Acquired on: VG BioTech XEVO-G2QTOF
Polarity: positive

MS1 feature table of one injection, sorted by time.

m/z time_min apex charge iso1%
184.988 10.19 6.2e2 - -
128.109 10.19 1.7e2 - -
131.533 10.20 3.4e2 - -
133.062 10.20 2.1e2 - -
381.077 10.20 1.7e2 - -
141.984 10.20 2.5e2 - -
251.145 10.20 1.8e2 - -
116.070 10.21 1.6e2 - -
158.961 10.21 1.4e2 - -
439.289 10.21 1.9e2 - -
190.960 10.21 1.6e2 - -
112.517 10.21 4.0e2 - -
186.980 10.21 2.8e2 - -
91.506 10.22 2.6e2 - -
251.135 10.22 1.8e2 - -
163.035 10.22 1.5e2 - -
169.085 10.22 2.6e2 - -
188.959 10.22 1.9e2 - -
116.068 10.23 1.7e2 - -
188.956 10.23 1.4e2 - -
532.328 10.23 1.3e2 - -
190.956 10.23 1.4e2 - -
169.080 10.23 1.4e2 - -
223.986 10.24 3.6e2 - -
94.047 10.24 1.6e2 - -
381.080 10.24 1.8e2 - -
156.989 10.25 1.7e2 - -
121.065 10.25 1.5e2 - -
186.976 10.25 1.4e2 - -
509.381 10.25 4.3e2 - -
284.912 10.26 1.8e2 - -
149.929 10.26 1.4e2 - -
99.514 10.26 1.8e2 - -
281.249 10.26 1.6e2 - -
547.348 10.26 1.6e2 - -
148.062 10.27 2.8e2 - -
147.074 10.27 1.3e2 - -
139.985 10.27 4.1e2 - -
112.519 10.27 3.0e2 - -
142.117 10.27 2.3e2 - -
251.141 10.27 3.0e2 - -
101.072 10.27 1.7e2 - -
224.162 10.27 1.6e2 - -
131.535 10.28 2.9e2 - -
151.033 10.28 1.8e2 - -
475.370 10.28 1.4e2 - -
112.516 10.29 2.2e2 - -
131.532 10.29 1.8e2 - -
475.380 10.29 1.4e2 - -
160.983 10.29 1.3e2 - -
111.519 10.29 3.4e2 - -
169.089 10.29 2.2e2 - -
101.069 10.29 1.3e2 - -
163.040 10.30 2.4e2 - -
147.076 10.30 1.9e2 - -
104.107 10.30 1.9e2 - -
457.358 10.30 1.3e2 - -
109.521 10.30 1.3e2 - -
475.392 10.30 1.3e2 - -
128.105 10.31 1.4e2 - -
190.958 10.31 1.6e2 - -
176.090 10.31 1.4e2 - -
111.522 10.34 5.9e2 - -
94.045 10.34 4.3e2 - -
283.264 10.34 6.1e2 - -
149.933 10.34 1.5e2 - -
525.225 10.34 1.5e2 - -
355.098 10.34 1.4e2 - -
281.243 10.35 1.5e2 - -
555.441 10.35 1.5e2 - -
283.260 10.35 5.2e2 - -
142.122 10.35 4.9e2 1 8
186.981 10.35 4.8e2 - -
223.982 10.35 1.9e2 - -
251.140 10.35 2.0e2 - -
509.385 10.36 6.4e2 - -
547.337 10.36 5.4e2 - -
492.367 10.36 2.1e2 - -
138.053 10.36 1.9e2 - -
255.236 10.36 1.7e2 - -
112.523 10.36 1.7e2 - -
491.371 10.36 7.4e2 - -
182.961 10.36 2.6e2 - -
169.083 10.36 2.2e2 - -
473.355 10.36 1.7e2 - -
548.348 10.36 1.7e2 - -
381.076 10.36 1.7e2 - -
132.530 10.36 1.6e2 - -
267.268 10.36 1.5e2 - -
554.442 10.37 4.4e2 - -
138.089 10.37 1.4e2 - -
113.016 10.37 3.4e2 - -
492.382 10.37 3.6e2 - -
163.037 10.37 2.0e2 - -
121.063 10.37 1.9e2 - -
190.954 10.37 1.4e2 - -
491.385 10.38 4.5e2 - -
130.049 10.38 4.0e2 - -
623.248 10.38 3.1e2 - -
447.314 10.38 1.3e2 - -
148.062 10.39 4.2e2 - -
91.503 10.39 4.2e2 - -
223.990 10.39 3.5e2 - -
131.533 10.39 2.3e2 - -
138.056 10.39 1.8e2 - -
623.261 10.39 1.7e2 - -
195.992 10.39 1.4e2 - -
491.376 10.40 5.7e2 - -
284.910 10.40 1.4e2 - -
115.963 10.40 1.3e2 - -
116.070 10.41 1.6e2 - -
555.452 10.41 1.3e2 - -
224.162 10.41 1.5e2 - -
163.039 10.42 3.0e2 - -
148.060 10.42 3.0e2 - -
139.992 10.42 2.5e2 - -
141.979 10.42 2.3e2 - -
554.432 10.42 1.8e2 - -
547.327 10.42 1.7e2 - -
297.240 10.42 1.3e2 - -
140.995 10.42 2.7e2 - -
121.065 10.42 1.4e2 - -
133.061 10.43 2.1e2 - -
149.934 10.43 1.3e2 - -
283.264 10.43 5.5e2 - -
186.979 10.43 3.0e2 - -
85.076 10.43 2.2e2 - -
147.076 10.43 1.6e2 - -
156.995 10.43 1.2e2 - -
171.150 10.44 1.4e2 - -
130.050 10.44 3.7e2 - -
90.508 10.45 4.0e2 - -
255.231 10.45 2.1e2 - -
532.322 10.45 1.4e2 - -
112.519 10.45 3.4e2 - -
301.217 10.45 2.9e2 - -
85.078 10.45 1.6e2 - -
160.985 10.45 1.6e2 - -
169.087 10.46 2.3e2 - -
156.990 10.46 2.1e2 - -
439.190 10.46 1.3e2 - -
139.987 10.47 4.7e2 - -
223.987 10.47 3.2e2 - -
132.530 10.47 1.3e2 - -
131.534 10.47 2.8e2 - -
173.130 10.47 2.5e2 - -
475.385 10.47 1.6e2 - -
255.223 10.47 1.7e2 - -
182.962 10.48 2.0e2 - -
163.042 10.49 2.3e2 - -
101.070 10.49 1.9e2 - -
141.985 10.49 1.6e2 - -
532.327 10.49 1.4e2 - -
173.133 10.49 3.5e2 1 16
91.503 10.49 2.4e2 - -
353.265 10.49 1.6e2 - -
608.289 10.51 1.3e2 - -
163.036 10.52 2.0e2 - -
114.017 10.52 1.8e2 - -
140.995 10.53 1.8e2 - -
139.985 10.53 3.9e2 - -
91.501 10.53 2.3e2 - -
491.375 10.54 4.6e2 - -
579.287 10.54 2.6e2 - -
267.271 10.54 2.0e2 - -
190.960 10.54 2.0e2 - -
133.059 10.54 1.8e2 - -
169.084 10.54 2.4e2 - -
141.982 10.55 1.8e2 - -
515.367 10.56 7.3e2 1 28
439.359 10.56 5.1e2 - -
524.428 10.56 3.9e2 1 43
142.990 10.56 1.7e2 - -
459.376 10.56 1.3e2 - -
511.425 10.58 3.9e2 - -
266.152 10.58 2.7e2 - -
467.338 10.58 2.7e2 - -
265.216 10.58 2.5e2 - -
257.146 10.58 2.3e2 - -
413.312 10.58 1.9e2 - -
489.322 10.58 1.8e2 - -
163.040 10.58 1.4e2 - -
505.293 10.59 6.1e2 - -
532.339 10.59 5.8e2 1 39
484.358 10.59 5.0e2 1 30
177.163 10.59 2.3e2 - -
131.534 10.59 2.2e2 - -
267.151 10.59 1.7e2 - -
489.314 10.59 1.6e2 - -
275.656 10.59 1.5e2 - -
111.115 10.60 1.4e2 - -
188.957 10.61 1.8e2 - -
440.363 10.61 1.7e2 - -
513.405 10.61 1.5e2 - -
267.259 10.61 1.5e2 - -
113.016 10.65 3.9e2 - -
142.121 10.65 3.6e2 - -
224.166 10.65 2.5e2 - -
169.088 10.65 2.2e2 - -
141.986 10.65 2.1e2 - -
99.512 10.65 2.0e2 - -
281.247 10.66 1.5e2 - -
186.981 10.66 4.0e2 - -
182.965 10.67 1.6e2 - -
531.340 10.67 1.6e2 - -
223.988 10.67 2.9e2 1 26
284.910 10.67 2.2e2 1 24
104.110 10.67 1.6e2 - -
186.985 10.68 2.2e2 - -
182.960 10.68 2.1e2 - -
130.053 10.68 1.4e2 - -
180.004 10.68 1.3e2 - -
102.126 10.69 1.5e2 - -
283.265 10.69 4.1e2 1 17
188.958 10.69 1.9e2 - -
104.106 10.69 1.3e2 - -
113.517 10.70 1.4e2 - -
255.228 10.70 1.6e2 - -
335.255 10.71 4.7e2 - -
186.978 10.71 3.1e2 - -
113.018 10.71 2.9e2 - -
160.982 10.71 1.5e2 - -
139.987 10.71 5.6e2 - -
148.059 10.71 1.6e2 - -
195.993 10.71 1.5e2 - -
91.008 10.71 1.3e2 - -
121.066 10.71 1.9e2 - -
111.521 10.72 5.8e2 - -
140.997 10.72 2.8e2 - -
132.530 10.72 1.8e2 - -
130.049 10.72 2.1e2 - -
284.914 10.72 2.0e2 - -
147.929 10.72 1.6e2 - -
90.506 10.73 7.0e2 - -
121.063 10.73 2.5e2 - -
284.907 10.73 2.2e2 - -
190.956 10.73 1.8e2 - -
174.959 10.73 1.2e2 - -
112.518 10.73 4.1e2 - -
171.148 10.73 1.8e2 - -
335.256 10.74 7.6e2 - -
156.990 10.74 2.5e2 - -
85.074 10.74 1.4e2 - -
141.983 10.74 2.3e2 - -
91.504 10.75 2.9e2 - -
224.163 10.75 2.8e2 - -
186.977 10.75 2.7e2 - -
256.915 10.75 1.4e2 - -
131.533 10.75 2.8e2 - -
336.261 10.75 2.5e2 - -
188.958 10.75 1.6e2 - -
127.039 10.75 1.3e2 - -
284.912 10.76 2.0e2 - -
186.985 10.76 1.8e2 - -
91.500 10.77 2.0e2 - -
190.959 10.77 1.6e2 - -
140.993 10.77 1.3e2 - -
507.266 10.77 1.7e2 - -
116.070 10.79 1.6e2 - -
147.933 10.80 2.1e2 - -
545.233 10.84 1.4e2 - -
606.235 10.84 3.6e2 - -
512.402 10.85 2.2e2 - -
524.382 10.85 2.1e2 - -
431.318 10.85 4.4e2 - -
268.272 10.85 4.3e2 - -
255.233 10.85 4.1e2 - -
476.382 10.85 2.2e2 - -
335.260 10.85 1.8e2 - -
458.368 10.85 1.7e2 - -
280.259 10.86 4.2e2 - -
265.251 10.86 1.9e2 - -
254.152 10.86 1.6e2 - -
91.505 10.86 1.5e2 - -
110.020 10.86 5.5e2 - -
381.077 10.86 3.9e2 - -
297.244 10.86 3.4e2 - -
169.084 10.86 2.9e2 - -
524.357 10.86 1.8e2 - -
538.453 10.87 5.7e2 - -
457.360 10.87 3.3e2 - -
465.374 10.87 2.1e2 - -
510.397 10.87 1.5e2 - -
245.223 10.87 1.4e2 - -
259.206 10.87 1.4e2 - -
570.441 10.87 2.8e2 - -
265.254 10.87 2.6e2 - -
445.122 10.87 2.2e2 - -
482.400 10.87 2.1e2 - -
130.158 10.87 1.4e2 - -
449.111 10.87 1.2e2 - -
509.387 10.88 6.6e2 - -
297.240 10.88 3.5e2 - -
153.127 10.88 2.9e2 - -
500.355 10.88 2.0e2 - -
469.258 10.88 1.7e2 - -
592.387 10.88 1.6e2 - -
227.199 10.88 1.3e2 - -
491.382 10.89 6.4e2 - -
255.230 10.89 4.9e2 - -
263.235 10.89 4.7e2 - -
637.276 10.89 2.6e2 - -
373.249 10.89 2.2e2 - -
121.064 10.89 2.0e2 - -
635.411 10.89 2.0e2 - -
139.989 10.89 1.7e2 - -
525.211 10.89 1.6e2 - -
241.215 10.89 1.6e2 - -
111.518 10.89 1.3e2 - -
491.371 10.90 8.8e2 - -
547.344 10.90 7.6e2 - -
249.256 10.90 3.6e2 - -
606.244 10.90 2.7e2 - -
591.383 10.90 2.5e2 - -
457.376 10.90 2.1e2 - -
767.497 10.90 2.0e2 - -
438.374 10.90 2.0e2 - -
269.249 10.90 1.6e2 - -
639.292 10.90 1.5e2 - -
503.342 10.90 4.3e2 - -
421.351 10.90 3.6e2 - -
466.404 10.90 3.0e2 - -
526.433 10.90 2.9e2 - -
492.366 10.90 2.5e2 - -
411.218 10.90 2.0e2 - -
473.368 10.90 1.9e2 - -
247.241 10.90 1.9e2 - -
494.397 10.90 1.8e2 - -
109.100 10.90 1.8e2 - -
182.988 10.90 1.8e2 - -
723.458 10.90 1.7e2 - -
460.314 10.90 1.4e2 - -
474.363 10.90 1.4e2 - -
605.242 10.90 1.3e2 - -
526.395 10.90 1.3e2 - -
281.249 10.91 8.9e2 - -
377.325 10.91 7.1e2 - -
465.380 10.91 3.4e2 - -
679.432 10.91 2.5e2 - -
378.338 10.91 2.5e2 - -
137.130 10.91 2.2e2 - -
213.222 10.91 1.7e2 - -
89.506 10.91 1.6e2 - -
415.280 10.92 4.8e2 1 20
169.087 10.92 3.5e2 - -
570.451 10.92 2.3e2 - -
679.446 10.92 1.6e2 - -
299.253 10.92 1.5e2 - -
465.316 10.94 5.0e2 - -
521.289 10.94 4.0e2 - -
394.355 10.94 1.9e2 - -
311.298 10.94 1.9e2 - -
605.264 10.94 1.4e2 - -
423.266 10.94 1.4e2 - -
171.147 10.99 4.8e2 - -
149.024 10.99 4.1e2 - -
177.162 10.99 4.1e2 - -
467.330 10.99 3.4e2 - -
510.369 10.99 3.1e2 - -
482.407 10.99 2.9e2 - -
187.127 10.99 2.5e2 - -
512.408 10.99 2.0e2 - -
354.416 10.99 1.8e2 - -
438.384 10.99 1.7e2 - -
207.137 10.99 1.3e2 - -
639.259 11.01 4.5e2 - -
494.410 11.01 2.1e2 - -
268.085 11.01 2.0e2 - -
182.983 11.01 1.9e2 - -
702.531 11.01 1.5e2 - -
235.136 11.01 1.4e2 - -
421.330 11.01 1.4e2 - -
282.256 11.01 1.4e2 - -
281.245 11.02 8.7e2 - -
639.282 11.02 5.7e2 - -
268.076 11.02 3.0e2 - -
653.294 11.04 6.3e2 - -
525.241 11.04 3.6e2 - -
225.170 11.04 2.1e2 - -
254.159 11.04 2.1e2 - -
158.153 11.04 1.3e2 - -
171.141 11.06 2.1e2 - -
301.181 11.06 2.1e2 - -
391.278 11.06 1.5e2 - -
169.084 11.09 4.1e2 - -
297.239 11.09 2.3e2 - -
142.095 11.09 1.5e2 - -
282.249 11.09 1.3e2 - -
146.980 11.11 4.2e2 - -
235.184 11.11 2.5e2 - -
184.983 11.11 2.5e2 - -
184.133 11.11 1.9e2 - -
505.284 11.13 3.1e2 - -
335.199 11.13 2.0e2 - -
469.244 11.13 1.4e2 - -
476.371 11.13 1.3e2 - -
251.187 11.14 3.2e2 - -
184.987 11.14 1.8e2 - -
102.075 11.14 1.7e2 - -
136.023 11.14 1.5e2 - -
